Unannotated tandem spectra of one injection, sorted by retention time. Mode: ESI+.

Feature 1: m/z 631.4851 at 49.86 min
177.1815 : 5
221.1723 : 6
235.1551 : 5
249.1358 : 5
273.9079 : 9
295.7643 : 7
317.6859 : 5
327.6559 : 7
329.3387 : 6
349.9540 : 10
371.7225 : 7
393.8870 : 4
406.2817 : 16
524.9388 : 23
525.6025 : 19
569.8741 : 5
579.1516 : 10
600.9225 : 5
601.6500 : 5
612.3021 : 7
613.2726 : 9
613.9630 : 6
614.7248 : 9
620.7725 : 5
623.1696 : 100
624.1215 : 8

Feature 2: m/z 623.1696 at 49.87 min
133.0774 : 10
177.1258 : 23
221.2170 : 19
265.1579 : 12
273.7260 : 20
282.8090 : 5
285.3028 : 18
305.8225 : 10
309.1688 : 11
317.8688 : 8
327.8121 : 43
349.8865 : 25
371.7461 : 14
382.9253 : 5
393.8230 : 12
446.8629 : 4
459.8644 : 6
516.4682 : 17
517.3438 : 10
524.9985 : 100
549.0789 : 6
578.8068 : 30
580.9328 : 4
591.8045 : 9
593.2236 : 9
601.1334 : 19
612.4591 : 22
614.6613 : 5

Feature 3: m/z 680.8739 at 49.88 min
177.1104 : 9
207.9256 : 4
221.1006 : 8
265.1534 : 6
273.8888 : 10
317.6776 : 4
376.7738 : 6
383.4618 : 7
398.9406 : 11
538.1515 : 4
547.2065 : 51
548.1171 : 8
618.9348 : 4
628.2554 : 10
649.9233 : 6
650.7343 : 10
663.7366 : 17
672.2090 : 100
673.1318 : 12

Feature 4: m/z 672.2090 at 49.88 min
221.1855 : 17
250.9196 : 11
265.2698 : 6
267.2290 : 7
282.2586 : 9
293.3550 : 10
295.7575 : 27
309.2429 : 12
339.1023 : 10
339.8049 : 5
354.7186 : 12
377.3228 : 8
383.3438 : 6
420.9497 : 6
427.1248 : 8
531.5974 : 6
538.7134 : 11
547.1044 : 100
550.5508 : 16
564.4323 : 7
574.8275 : 6
577.5366 : 5
596.8238 : 7
627.8008 : 21
628.7161 : 6
640.9885 : 7
647.5400 : 8
650.2069 : 22

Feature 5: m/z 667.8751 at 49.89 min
221.1476 : 9
229.7417 : 7
265.2068 : 6
273.8651 : 10
309.2147 : 6
313.2621 : 7
317.8912 : 6
319.9496 : 6
341.9812 : 12
353.3177 : 5
357.2347 : 9
363.8442 : 12
385.9789 : 14
407.7394 : 7
429.7250 : 6
480.6727 : 4
524.8271 : 5
547.0966 : 48
548.2009 : 10
606.6171 : 5
615.2013 : 14
637.2736 : 16
649.2025 : 6
650.6388 : 9
658.9927 : 100
659.7472 : 43

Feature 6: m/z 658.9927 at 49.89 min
133.1732 : 9
177.1252 : 11
221.0969 : 23
243.2020 : 8
251.8177 : 42
265.1719 : 18
295.8493 : 13
309.2321 : 15
313.1813 : 14
319.8274 : 15
326.2955 : 8
341.8183 : 18
353.3432 : 10
357.2597 : 24
363.8185 : 15
385.7679 : 18
397.3974 : 12
407.9330 : 8
524.8097 : 28
540.3422 : 8
546.8951 : 100
547.5827 : 31
571.1808 : 8
577.2584 : 8
615.2553 : 42
636.8458 : 8
637.7122 : 10
640.7164 : 7

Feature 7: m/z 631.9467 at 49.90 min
221.1350 : 5
235.1720 : 7
249.2104 : 23
251.8417 : 5
265.2507 : 4
273.9093 : 7
285.2201 : 4
295.8423 : 5
327.9428 : 9
329.2675 : 7
349.7777 : 5
371.9907 : 8
406.3526 : 44
525.1410 : 33
526.1108 : 6
579.0272 : 5
579.8078 : 4
601.1782 : 9
611.7848 : 5
612.8082 : 7
613.7189 : 12
614.7708 : 8
622.9315 : 100
623.6759 : 57

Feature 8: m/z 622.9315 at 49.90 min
177.1799 : 24
199.1957 : 14
221.2261 : 28
229.8183 : 25
243.2926 : 18
251.7654 : 31
295.8667 : 38
305.7089 : 13
309.1351 : 16
317.3783 : 11
327.7267 : 38
329.3573 : 23
349.7636 : 19
371.7475 : 20
481.1500 : 11
516.4438 : 17
524.9598 : 100
525.6012 : 34
557.0937 : 9
571.1094 : 10
579.0091 : 26
579.7684 : 11
591.9119 : 9
593.1396 : 8
601.2091 : 36
612.7693 : 12
613.6146 : 8
614.5460 : 14

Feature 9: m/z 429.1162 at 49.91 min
235.1009 : 100
269.2402 : 7
336.3648 : 15
338.4154 : 5
366.4130 : 6
368.3420 : 6
381.3550 : 5
382.3682 : 25
383.4386 : 11
384.3270 : 19
385.2711 : 4
409.1286 : 8
410.1758 : 8
411.1683 : 15
412.1276 : 29
421.7967 : 5

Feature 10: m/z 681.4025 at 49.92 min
221.2109 : 6
273.8840 : 5
317.7605 : 5
339.3386 : 5
354.7691 : 5
376.8075 : 4
383.4499 : 5
398.9712 : 5
547.1700 : 27
548.1300 : 5
628.2892 : 7
650.0955 : 7
663.5727 : 9
672.2077 : 100
673.1435 : 14

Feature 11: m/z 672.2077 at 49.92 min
221.1974 : 37
229.7666 : 26
243.2987 : 12
251.7520 : 37
265.2640 : 13
295.7218 : 28
317.7804 : 14
332.9282 : 12
339.3607 : 21
353.2300 : 17
354.8503 : 21
376.9513 : 34
383.3570 : 19
398.9517 : 20
420.7550 : 13
525.2321 : 12
538.4579 : 21
546.9351 : 100
547.5904 : 44
550.5179 : 13
559.2736 : 9
594.6679 : 14
606.0281 : 10
619.0134 : 8
628.0750 : 32
647.2819 : 10
650.0414 : 19
652.5428 : 14

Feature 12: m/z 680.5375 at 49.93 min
177.1492 : 12
221.2168 : 19
229.7772 : 15
265.3140 : 13
273.8396 : 19
317.8080 : 14
353.3161 : 9
354.9969 : 17
376.9764 : 23
383.3098 : 14
398.9505 : 15
420.7436 : 9
442.7448 : 13
503.2183 : 6
508.7040 : 6
538.2577 : 8
547.1504 : 91
547.9181 : 11
574.9096 : 7
619.2112 : 7
628.1895 : 30
629.1831 : 7
650.2714 : 18
651.1996 : 8
652.5497 : 7
663.4998 : 40
671.9858 : 100
672.7175 : 46

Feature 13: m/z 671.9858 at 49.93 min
177.2297 : 42
229.8791 : 7
243.0799 : 15
243.8319 : 10
251.0777 : 11
251.7749 : 28
273.9350 : 19
317.7763 : 9
326.3962 : 7
354.7401 : 22
376.9753 : 32
399.0978 : 12
405.8939 : 8
420.4769 : 12
462.7264 : 8
464.9098 : 14
494.6640 : 10
507.1527 : 8
538.6328 : 14
547.0797 : 100
550.7569 : 9
574.4800 : 14
603.3245 : 18
627.9660 : 26
628.7330 : 12
647.5489 : 10
649.7487 : 15
650.3669 : 51

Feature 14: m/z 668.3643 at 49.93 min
177.1972 : 4
221.2602 : 7
229.7474 : 5
265.3268 : 5
273.8705 : 8
295.8182 : 7
313.2488 : 5
341.8272 : 5
357.2473 : 6
364.0019 : 9
385.7282 : 6
407.9793 : 6
547.1415 : 35
548.0523 : 5
605.9630 : 4
614.9455 : 6
615.7693 : 7
637.2926 : 9
649.5330 : 6
650.6658 : 7
658.9830 : 100
659.7565 : 53

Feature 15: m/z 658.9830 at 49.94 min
177.2294 : 13
199.1209 : 9
207.7968 : 9
221.1204 : 26
251.8352 : 12
265.2936 : 16
273.7806 : 9
309.2846 : 11
313.3387 : 20
317.8631 : 8
319.7324 : 11
341.9731 : 28
353.2189 : 9
357.3072 : 12
363.7364 : 17
383.6557 : 7
385.8709 : 15
397.3435 : 10
407.7290 : 15
480.3279 : 7
524.6642 : 12
546.8699 : 100
547.6194 : 24
592.9583 : 7
606.0699 : 8
615.2941 : 33
636.7983 : 19
652.3687 : 7

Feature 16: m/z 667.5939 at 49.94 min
177.2106 : 16
221.2407 : 19
229.8344 : 17
265.0949 : 13
273.7631 : 23
309.3595 : 11
313.3047 : 13
317.8481 : 10
319.8261 : 8
341.7871 : 17
353.3181 : 9
357.2766 : 18
363.9492 : 31
385.6972 : 13
407.9387 : 18
429.6814 : 8
547.1024 : 89
548.0782 : 11
593.2758 : 8
606.1075 : 9
614.9598 : 19
615.7546 : 10
637.2075 : 21
638.1951 : 8
649.2560 : 14
650.2250 : 13
658.9517 : 100
659.6592 : 51

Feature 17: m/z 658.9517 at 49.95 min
177.1582 : 8
199.1636 : 18
207.8125 : 9
221.2496 : 23
229.9276 : 19
243.2418 : 7
265.2662 : 10
274.1181 : 15
283.2559 : 13
295.8309 : 12
309.3415 : 7
313.2920 : 20
319.9341 : 17
341.9211 : 38
353.3018 : 10
357.2085 : 20
363.8511 : 42
385.9755 : 8
407.8742 : 27
480.5736 : 11
518.3120 : 10
538.3854 : 11
546.8871 : 100
547.5078 : 39
615.3035 : 36
635.2857 : 8
637.2057 : 29
639.6008 : 8

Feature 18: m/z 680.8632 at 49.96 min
177.1829 : 8
221.2359 : 9
229.8330 : 7
251.7656 : 8
309.3138 : 4
317.8738 : 5
332.9563 : 4
339.2836 : 8
354.7464 : 5
377.0175 : 9
383.4023 : 6
398.7302 : 7
515.9828 : 5
538.2335 : 7
547.1185 : 39
548.1437 : 9
619.0641 : 5
628.2488 : 8
650.2486 : 10
663.7239 : 14
664.7068 : 5
672.2048 : 100
673.1388 : 6

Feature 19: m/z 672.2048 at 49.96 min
199.2077 : 7
207.8234 : 7
221.2090 : 16
250.9263 : 6
265.3159 : 7
326.2982 : 6
353.1840 : 8
354.7775 : 14
368.3297 : 5
376.7997 : 19
383.4187 : 9
399.0776 : 12
420.7670 : 9
428.0523 : 10
449.8801 : 7
472.0214 : 11
493.8712 : 7
525.0812 : 8
538.6158 : 6
539.3995 : 5
547.1063 : 100
550.4395 : 14
606.0219 : 7
627.9553 : 21
628.6666 : 7
649.9821 : 23
650.6649 : 16
652.4484 : 10

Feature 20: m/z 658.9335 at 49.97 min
207.8153 : 13
221.2676 : 26
229.7950 : 19
243.2946 : 10
251.7281 : 31
273.7338 : 16
282.3088 : 10
295.7869 : 15
309.1867 : 15
313.3558 : 16
317.7870 : 8
319.8466 : 18
341.8937 : 46
353.3086 : 11
357.2214 : 18
363.7843 : 23
385.7794 : 28
407.8809 : 13
503.0056 : 13
538.7514 : 11
546.8106 : 100
547.5481 : 19
577.4765 : 12
606.1254 : 11
615.0424 : 39
615.7051 : 8
635.6016 : 9
636.9949 : 23

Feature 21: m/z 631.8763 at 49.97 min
221.1903 : 6
235.1486 : 11
249.2076 : 29
273.9350 : 5
285.3314 : 4
295.7280 : 4
327.9601 : 8
329.1855 : 4
371.9180 : 6
393.9819 : 5
406.3679 : 59
525.0485 : 29
526.1401 : 10
578.8858 : 5
579.6971 : 4
600.8673 : 5
611.9836 : 10
613.0443 : 18
614.1686 : 8
620.9653 : 9
622.3625 : 9
623.1981 : 100
623.9956 : 8

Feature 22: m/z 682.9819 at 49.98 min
251.8612 : 4
273.8464 : 4
354.9203 : 4
377.0490 : 4
547.1084 : 25
548.1109 : 6
628.2749 : 8
650.2452 : 4
672.0082 : 92
672.7524 : 100
673.7109 : 14

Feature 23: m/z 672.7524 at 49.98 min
177.1206 : 11
207.7842 : 6
221.1543 : 13
229.9610 : 12
251.7448 : 17
265.1638 : 11
296.2812 : 6
309.3436 : 11
326.3765 : 9
354.8972 : 16
376.7558 : 9
377.4671 : 9
383.4416 : 8
398.7066 : 14
399.3416 : 7
406.0875 : 5
420.7947 : 9
506.5021 : 7
524.9225 : 7
538.3090 : 15
539.1051 : 5
547.1152 : 100
548.0374 : 12
606.0851 : 5
628.1555 : 20
647.3508 : 5
649.9680 : 15
650.8039 : 8

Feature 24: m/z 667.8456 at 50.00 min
177.1347 : 7
221.2168 : 10
251.8768 : 11
265.1901 : 5
273.7304 : 8
295.7415 : 7
309.1999 : 5
313.3283 : 7
319.9345 : 6
342.0389 : 14
357.3780 : 10
363.9761 : 12
385.9576 : 11
407.6538 : 6
546.8989 : 26
547.6355 : 21
615.2713 : 16
637.1812 : 13
649.8112 : 4
650.7218 : 8
652.2394 : 4
659.1928 : 100
660.1379 : 8

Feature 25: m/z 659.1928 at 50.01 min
133.0766 : 9
161.1517 : 7
199.1071 : 15
221.2569 : 14
229.7881 : 19
243.0299 : 10
251.7370 : 41
265.2475 : 15
273.7190 : 14
295.6854 : 16
309.2255 : 8
313.3479 : 22
317.6917 : 7
319.8921 : 13
341.8062 : 37
353.3384 : 10
357.1969 : 21
363.8680 : 31
385.8290 : 16
525.7703 : 7
546.9486 : 100
608.7598 : 7
615.1534 : 44
635.5252 : 7
636.9606 : 16
637.5740 : 20
639.5794 : 7
652.3587 : 7

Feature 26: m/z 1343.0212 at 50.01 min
309.2614 : 5
383.2260 : 6
397.3913 : 6
441.3349 : 8
485.3172 : 5
617.3343 : 5
661.5127 : 5
705.5447 : 7
779.7215 : 5
793.7227 : 4
837.6246 : 5
881.7735 : 4
1076.6332 : 5
1237.8502 : 7
1323.2231 : 4
1324.0223 : 4
1325.3131 : 31
1325.9491 : 100
1326.8126 : 79
1340.1349 : 7
1341.1063 : 9

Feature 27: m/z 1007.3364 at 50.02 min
465.4262 : 8
529.8089 : 9
745.4431 : 7
758.3217 : 8
793.8063 : 10
795.4827 : 12
853.8452 : 7
913.6105 : 13
919.3605 : 27
920.8323 : 14
921.8303 : 22
922.5443 : 18
929.7221 : 13
932.5817 : 10
962.5117 : 39
968.6709 : 15
969.8664 : 17
971.0540 : 12
976.8325 : 18
977.7553 : 8
987.5223 : 100
988.7905 : 73
989.7695 : 56
992.3157 : 11
992.9323 : 8
994.0212 : 10
1004.7734 : 18
1005.6948 : 54

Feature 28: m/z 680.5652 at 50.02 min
177.1027 : 9
221.2546 : 11
229.9212 : 11
265.2477 : 7
273.8356 : 16
282.3150 : 4
309.3263 : 5
317.7523 : 6
339.3996 : 14
355.0472 : 9
376.9696 : 13
383.3900 : 7
398.7399 : 12
421.0556 : 8
442.6866 : 6
494.0425 : 5
509.1799 : 5
538.5219 : 9
547.1583 : 67
548.0481 : 8
619.0370 : 6
628.1116 : 18
650.2438 : 15
651.1158 : 5
652.5572 : 5
663.5513 : 32
672.1716 : 100
673.2125 : 8

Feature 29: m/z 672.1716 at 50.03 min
243.3032 : 6
273.0463 : 5
273.8467 : 12
283.2363 : 5
295.1631 : 7
295.8959 : 15
309.2744 : 4
339.2724 : 13
353.1681 : 5
354.7533 : 17
383.3562 : 6
396.9779 : 5
398.8488 : 8
416.3495 : 5
428.2163 : 8
487.5125 : 6
515.6539 : 4
538.7649 : 21
546.8378 : 100
547.5927 : 24
561.4574 : 4
603.4634 : 5
606.3539 : 10
617.6490 : 10
627.9993 : 16
628.7332 : 6
647.2242 : 10
650.0733 : 21

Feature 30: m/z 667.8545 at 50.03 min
177.2038 : 7
221.1920 : 10
251.8242 : 11
265.2187 : 6
295.7628 : 10
309.2494 : 5
313.3838 : 7
342.0269 : 15
353.2619 : 5
357.3468 : 9
363.7709 : 9
385.9833 : 12
407.7269 : 6
525.0043 : 6
538.2357 : 5
546.8746 : 29
547.6219 : 22
615.2285 : 14
636.9621 : 6
637.6935 : 8
649.1262 : 5
650.7012 : 7
659.1953 : 100
660.2325 : 7

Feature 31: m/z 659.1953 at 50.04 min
207.8240 : 5
221.0953 : 21
265.0907 : 9
273.8106 : 19
282.3439 : 11
287.3222 : 4
309.2243 : 12
313.2999 : 15
317.6654 : 11
319.7683 : 14
341.7620 : 14
353.2794 : 5
357.2741 : 10
363.8900 : 39
385.8342 : 10
449.8611 : 5
480.6588 : 5
504.9528 : 6
524.5675 : 10
538.4448 : 15
547.0762 : 100
547.7889 : 5
577.2518 : 7
593.2382 : 4
614.9413 : 22
621.6697 : 8
636.9853 : 25
637.6378 : 12

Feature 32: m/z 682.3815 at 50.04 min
177.1902 : 5
221.2546 : 5
229.8395 : 5
273.7882 : 6
339.3639 : 4
376.8113 : 5
398.8901 : 6
547.2718 : 34
628.2640 : 6
650.2084 : 4
663.7178 : 9
664.6936 : 5
671.9547 : 100
672.6911 : 89
673.5499 : 6

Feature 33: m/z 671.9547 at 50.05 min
177.2097 : 22
221.1908 : 10
243.1805 : 6
265.2672 : 10
309.3114 : 16
332.8054 : 11
353.1462 : 10
355.0417 : 27
376.7266 : 25
397.3987 : 6
398.8130 : 25
442.7201 : 8
472.4465 : 6
502.8017 : 7
525.2077 : 9
538.2658 : 41
538.9897 : 7
546.8650 : 100
547.5883 : 64
550.6119 : 6
552.7752 : 6
603.7532 : 7
618.6902 : 7
628.2020 : 32
647.3120 : 8
649.9655 : 14
650.5775 : 13
652.5091 : 10

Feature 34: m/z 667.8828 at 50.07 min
177.1602 : 11
221.2735 : 12
251.7865 : 11
265.2338 : 6
273.7469 : 15
309.3607 : 6
313.2831 : 8
319.7569 : 6
341.7702 : 11
353.3280 : 5
357.2208 : 11
364.0439 : 23
385.8040 : 15
407.9024 : 8
429.8142 : 5
517.7639 : 5
524.6230 : 6
538.3710 : 8
539.6650 : 5
547.1393 : 62
548.0525 : 12
614.9611 : 13
615.7122 : 9
637.2385 : 20
650.2963 : 9
651.2786 : 7
658.9473 : 100
659.7162 : 52

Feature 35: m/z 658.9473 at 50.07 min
223.1912 : 10
229.8435 : 19
265.2129 : 16
273.8091 : 26
282.0690 : 8
295.0924 : 10
295.8400 : 12
309.2404 : 14
313.3669 : 21
319.7701 : 9
339.7772 : 12
341.6963 : 11
353.2727 : 11
357.2954 : 14
363.7687 : 21
364.4243 : 19
385.7770 : 21
408.0154 : 10
427.3859 : 8
537.9122 : 9
538.6055 : 11
546.8483 : 100
547.6317 : 33
577.4108 : 11
583.8005 : 12
614.9371 : 20
615.7141 : 8
637.0871 : 33

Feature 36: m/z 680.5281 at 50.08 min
177.1686 : 8
207.7752 : 5
221.2111 : 9
265.2154 : 8
273.7752 : 15
295.7700 : 12
309.3202 : 6
317.7503 : 6
339.3386 : 11
353.2534 : 5
354.6770 : 8
376.9278 : 17
383.3897 : 9
397.2204 : 4
399.0056 : 10
421.0045 : 7
427.8380 : 6
538.2480 : 5
546.8785 : 46
547.6002 : 33
575.0321 : 6
619.1863 : 5
628.2603 : 17
629.1625 : 5
650.2362 : 16
663.5159 : 34
671.4959 : 10
672.2912 : 100

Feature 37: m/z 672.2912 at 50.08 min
177.1834 : 11
221.2064 : 15
230.2031 : 6
273.8871 : 21
295.6916 : 20
309.3826 : 6
332.9261 : 5
352.4250 : 6
354.2093 : 6
354.8778 : 5
371.3332 : 6
376.9660 : 37
383.3919 : 12
398.7311 : 14
419.8293 : 5
487.2341 : 12
515.2567 : 5
516.9045 : 5
546.9506 : 100
547.5637 : 24
562.3760 : 5
594.7874 : 6
618.9014 : 10
628.1508 : 19
647.6050 : 11
649.9070 : 6
652.6674 : 6
653.6230 : 6

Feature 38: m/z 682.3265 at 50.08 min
251.7996 : 4
546.8495 : 13
547.7077 : 10
628.3320 : 5
663.6583 : 5
664.5100 : 4
671.6433 : 7
672.2883 : 100
673.2350 : 25

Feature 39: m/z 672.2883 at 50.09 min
177.2246 : 31
221.2800 : 30
243.3057 : 13
251.7985 : 40
265.2376 : 17
273.7190 : 29
294.9171 : 11
309.3846 : 16
317.6895 : 15
353.2370 : 11
355.0087 : 27
376.8298 : 30
398.9738 : 19
441.8983 : 9
450.0242 : 9
494.1447 : 10
538.3829 : 24
546.9187 : 100
547.5796 : 62
550.4102 : 9
606.4250 : 9
619.0180 : 9
628.1815 : 48
629.1932 : 10
647.7563 : 11
650.2104 : 30
651.0435 : 10
652.5231 : 13

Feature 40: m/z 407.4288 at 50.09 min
360.3801 : 100
361.3684 : 25

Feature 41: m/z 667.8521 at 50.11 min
177.1790 : 6
221.1786 : 8
251.7952 : 10
265.1462 : 5
273.7183 : 7
295.8593 : 6
309.3030 : 6
317.6765 : 4
319.9131 : 4
342.0463 : 14
357.3353 : 7
363.8182 : 8
386.0493 : 10
408.0285 : 6
546.9440 : 24
547.6055 : 19
615.2175 : 10
636.9100 : 6
637.7966 : 5
649.8367 : 5
650.7744 : 5
659.2115 : 100
660.1901 : 8

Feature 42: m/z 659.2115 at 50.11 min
133.0581 : 13
221.2021 : 36
265.2418 : 19
309.0927 : 10
313.3847 : 15
319.7412 : 20
339.6964 : 13
341.8542 : 25
353.2377 : 11
357.3433 : 24
363.7477 : 51
364.6994 : 11
385.7664 : 35
408.1015 : 11
480.5706 : 9
524.6041 : 16
537.6240 : 9
546.8524 : 100
547.6061 : 39
562.0883 : 11
593.1947 : 10
605.7314 : 11
608.4065 : 17
615.0670 : 37
615.6857 : 17
621.3651 : 9
636.8885 : 29
637.5602 : 29

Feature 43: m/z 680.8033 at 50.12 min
177.1389 : 7
221.1575 : 12
251.7767 : 11
265.1790 : 8
273.7498 : 18
309.2491 : 7
353.2688 : 4
354.9946 : 15
376.9688 : 13
383.4713 : 9
399.0382 : 10
420.9232 : 5
538.1378 : 6
547.1435 : 68
547.9576 : 6
627.9862 : 9
628.6929 : 6
650.2023 : 11
663.4308 : 34
664.4725 : 5
670.0696 : 5
671.9107 : 100
672.7414 : 40

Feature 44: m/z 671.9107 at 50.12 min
177.0894 : 17
221.2128 : 32
229.7397 : 9
238.0782 : 7
251.8945 : 9
265.1351 : 25
273.9468 : 37
282.2270 : 8
295.8638 : 20
318.2333 : 7
327.3062 : 7
355.0302 : 20
376.6870 : 20
383.3082 : 12
405.7029 : 7
427.7765 : 19
442.9741 : 8
476.2660 : 7
525.1741 : 20
538.5151 : 9
546.8999 : 100
547.5981 : 26
557.7383 : 14
560.0226 : 7
597.1513 : 12
605.9349 : 20
628.1443 : 21
650.4117 : 21

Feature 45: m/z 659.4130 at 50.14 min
133.0745 : 7
221.2014 : 20
243.0906 : 9
252.2328 : 9
265.2437 : 15
309.2722 : 10
317.7303 : 8
319.9873 : 19
341.9254 : 36
353.2917 : 10
357.2477 : 16
358.2616 : 7
364.0124 : 29
385.7053 : 15
386.3529 : 9
407.9298 : 23
429.4447 : 6
452.1130 : 6
524.5796 : 8
538.4792 : 13
547.1237 : 100
548.0930 : 12
592.9218 : 8
605.9338 : 6
615.2169 : 30
635.6154 : 6
636.9171 : 17
637.7051 : 16

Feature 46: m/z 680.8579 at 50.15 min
221.1375 : 13
229.7820 : 10
251.8469 : 13
265.2455 : 9
273.8111 : 16
309.3238 : 5
317.6824 : 6
353.2603 : 5
354.9095 : 11
376.9316 : 9
383.4339 : 9
398.6527 : 7
421.0467 : 7
464.8709 : 5
538.3010 : 7
547.1102 : 79
548.0910 : 8
618.8159 : 8
628.0662 : 12
628.8433 : 8
650.1610 : 17
651.1735 : 5
652.6072 : 5
663.4163 : 37
664.5917 : 6
671.0842 : 11
671.9466 : 100
672.7495 : 57

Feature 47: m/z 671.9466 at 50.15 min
176.9974 : 15
221.2711 : 20
238.2719 : 5
250.7935 : 5
251.8363 : 13
265.1707 : 13
273.9577 : 17
295.6901 : 8
309.3260 : 11
326.2098 : 9
339.3710 : 8
353.4353 : 6
354.8510 : 10
376.8176 : 13
383.4278 : 7
397.3669 : 6
398.6889 : 15
420.9257 : 5
506.5195 : 5
538.5011 : 7
547.0802 : 100
548.1017 : 9
605.9622 : 5
618.9194 : 6
628.4050 : 18
647.1888 : 10
650.3592 : 8
652.8670 : 5

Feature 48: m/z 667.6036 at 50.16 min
177.0971 : 10
207.7887 : 6
221.1359 : 12
229.8294 : 10
251.7575 : 14
265.1946 : 7
273.8479 : 12
309.3410 : 7
313.3078 : 10
317.8198 : 9
320.0077 : 8
341.9683 : 21
357.2447 : 13
363.9597 : 20
385.9462 : 16
407.9340 : 11
430.0308 : 8
449.8647 : 7
547.1462 : 74
548.0225 : 11
605.8868 : 6
614.9426 : 11
615.7064 : 11
637.2382 : 18
650.4166 : 9
651.0939 : 7
659.0060 : 100
659.6667 : 37

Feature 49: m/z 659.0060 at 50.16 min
229.7496 : 11
265.2589 : 5
273.8532 : 27
295.8103 : 13
319.7953 : 16
342.0380 : 18
353.3895 : 8
364.1428 : 32
385.8822 : 8
396.9209 : 6
428.1583 : 9
429.5188 : 6
449.8301 : 11
480.7773 : 7
496.1635 : 6
507.5802 : 9
517.9136 : 10
524.3677 : 8
525.1075 : 5
538.5049 : 10
546.9926 : 100
548.0103 : 10
569.5467 : 7
593.3109 : 6
606.2040 : 8
615.0313 : 14
615.6759 : 8
637.0363 : 19

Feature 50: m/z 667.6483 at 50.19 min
177.1419 : 9
207.7871 : 5
221.2477 : 9
251.8618 : 15
265.1906 : 7
273.8008 : 10
295.8626 : 9
309.2097 : 6
319.9726 : 5
341.9965 : 12
353.2958 : 5
357.3613 : 9
363.9363 : 11
385.8384 : 10
407.7839 : 5
429.9389 : 6
538.2665 : 6
546.9171 : 33
547.6356 : 27
606.0329 : 5
615.2792 : 16
637.2371 : 15
650.2487 : 7
651.2672 : 5
659.1996 : 100
660.1832 : 7

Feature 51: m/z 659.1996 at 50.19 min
177.2195 : 16
221.2585 : 17
229.7930 : 4
265.2472 : 18
273.8896 : 19
295.7242 : 20
309.3568 : 10
319.8930 : 18
326.3930 : 5
341.8362 : 22
353.3888 : 7
357.1927 : 15
364.1063 : 20
385.7804 : 14
397.3670 : 7
429.9016 : 6
459.0434 : 5
480.7867 : 11
507.4664 : 5
518.2308 : 7
524.4571 : 10
538.3537 : 15
547.0666 : 100
615.1123 : 17
615.7829 : 10
621.9402 : 7
635.4971 : 7
637.0977 : 14

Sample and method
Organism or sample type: Halalkaliarchaeum desulfuricum
MS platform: LTQ XL
Sample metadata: setting: hypersaline lake isolate; material: archaeal biomass lipid extract
Study: Lipidome of archaea From Hypersaline Lakes2
MassIVE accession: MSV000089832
